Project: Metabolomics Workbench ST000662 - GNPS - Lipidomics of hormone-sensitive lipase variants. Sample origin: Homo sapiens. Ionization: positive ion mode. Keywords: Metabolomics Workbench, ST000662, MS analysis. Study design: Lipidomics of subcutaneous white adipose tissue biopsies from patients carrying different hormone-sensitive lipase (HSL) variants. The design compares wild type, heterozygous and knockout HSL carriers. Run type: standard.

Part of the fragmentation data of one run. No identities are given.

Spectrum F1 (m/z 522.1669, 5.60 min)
large: m/z 522.1689 461.9510 386.9693 372.9897 326.9668 312.9492
medium: m/z 505.1406 445.1176 445.0833 417.0526 387.9700 375.0071 341.0188 298.9334
small: m/z 519.9377 479.9596 476.0057 463.0919 462.0246 447.9724 429.0940 402.9687 401.9834 384.9513 370.9382 327.9628 195.0362 73.0491

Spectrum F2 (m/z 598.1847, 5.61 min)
large: m/z 598.1855 595.9403 537.9496 371.1023 355.0701 281.0518
medium: m/z 537.9746 536.9480 521.9156 521.1208 520.9518 489.0927 477.0037 462.9548 461.9497 460.9517 448.9766 429.0870 415.0739 415.0383 341.0537 341.0182 297.0816 283.0434 267.0365 266.9986 252.9813 223.0634

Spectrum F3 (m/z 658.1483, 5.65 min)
large: m/z 658.1515 448.9707
medium: m/z 655.9384 617.1790 597.9359 595.9413 581.1207 495.4395 493.0308 479.0179 462.9493 461.9502 460.9497 447.9743 415.0371 371.1020 355.0706 341.0531 341.0196 326.9659 297.0837 281.0508 267.0006 223.0645
small: m/z 594.9525 539.0802 267.0336 207.0334

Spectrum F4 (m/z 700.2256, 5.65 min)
large: m/z 700.2343 623.1472 521.0468 476.9814 460.9509 446.9726
medium: m/z 581.1019 549.0722 536.9858 521.9548 520.9565 507.0368 506.9746 478.9974 475.0027 462.9660 402.9877 282.9967 269.0180 268.9784
small: m/z 640.1663 594.9439 581.0502 549.0255 448.9659 403.0185 254.9982 252.9836

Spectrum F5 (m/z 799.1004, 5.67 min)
large: m/z 799.1035 605.0740 587.0544 411.0467 217.0182
medium: m/z 781.0845
small: m/z 739.5907 739.5663 739.3148 736.9808 680.5090 587.1226 520.9573 395.0743 393.0327 184.0729 59.0650

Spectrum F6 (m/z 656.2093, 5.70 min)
large: m/z 656.2092 460.9525 446.9719
medium: m/z 595.9386 591.3744 579.1224 537.0772 491.0334 477.0197 476.9851 463.0040 448.9858 386.9704 355.0690 309.0470
small: m/z 621.1696 579.0630 577.1247 535.0748 521.9551 520.9524 503.0324 495.0310 446.9371 400.9857 371.1023 357.0685 281.0494

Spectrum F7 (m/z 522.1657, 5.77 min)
large: m/z 522.1681 461.9549 435.0629 386.9695 372.9902 326.9637 312.9519
medium: m/z 479.9611 461.9880 445.1181 429.0887 417.0534 400.9903 387.9659 375.0058 370.9382 341.0222 298.9332
small: m/z 505.9232 504.0989 462.0253 447.9723 415.9985 404.9786 393.0130 344.9706 316.9456 73.0486

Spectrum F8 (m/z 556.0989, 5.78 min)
large: m/z 556.1015 446.9746 386.9707 312.9872 299.0075
medium: m/z 539.4183 537.9724 520.9544 520.9191 492.9965 479.0299 460.9527 432.9597 372.9552 252.9836 239.0053 73.0468
small: m/z 537.9478 536.9560 503.7726 498.3901 463.9503 434.9955 432.9866 388.9668 357.0637 255.0005 238.9646

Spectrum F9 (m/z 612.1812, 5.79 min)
large: m/z 612.1888 446.9729 432.9929 371.1013 355.0702
medium: m/z 595.1546 493.0508 460.9512 386.9699 281.0515 266.9991
small: m/z 535.0971 503.1082 491.0350 451.0040 448.9881 445.1204 444.9579 429.0890 372.9541 341.0187 326.9664 297.0833 223.0637 209.0483 207.0321 73.0490

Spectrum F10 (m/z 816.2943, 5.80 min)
large: m/z 816.2890 520.9564 506.9760 460.9523
medium: m/z 798.0629 697.1174 637.0649 622.0452 621.0405 611.0962 604.0328 603.0331 580.9585 551.0375 535.0027 534.9708 508.9907 446.9356 432.9194 428.0171 427.0160 328.9844 326.9658 312.9879 270.9966 268.9792 252.9803 184.0730

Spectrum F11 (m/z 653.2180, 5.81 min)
large: m/z 653.2209 59.0638
medium: m/z 651.0434 635.0477 609.0302 594.9340 593.0667 592.9500 580.9492 548.9861 522.9612 520.9527 520.9225 518.0867 463.0143 462.9618 461.9510 460.9841 460.9536 459.3635 446.9342 415.0390 404.9602 403.9672 401.0109 387.9672 386.9676 312.9837

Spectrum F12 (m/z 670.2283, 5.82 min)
large: m/z 593.1590 551.1282 491.0720 404.9619 388.9665 355.0699
medium: m/z 653.2386 521.9570 520.9565 509.0849 506.9773 491.0421 475.0058 462.9460 460.9536 449.0238 445.1194 406.9773 403.9632 402.9618 400.9820 387.9700 386.9690 371.1006 341.0164 281.0514 266.9990 221.0840
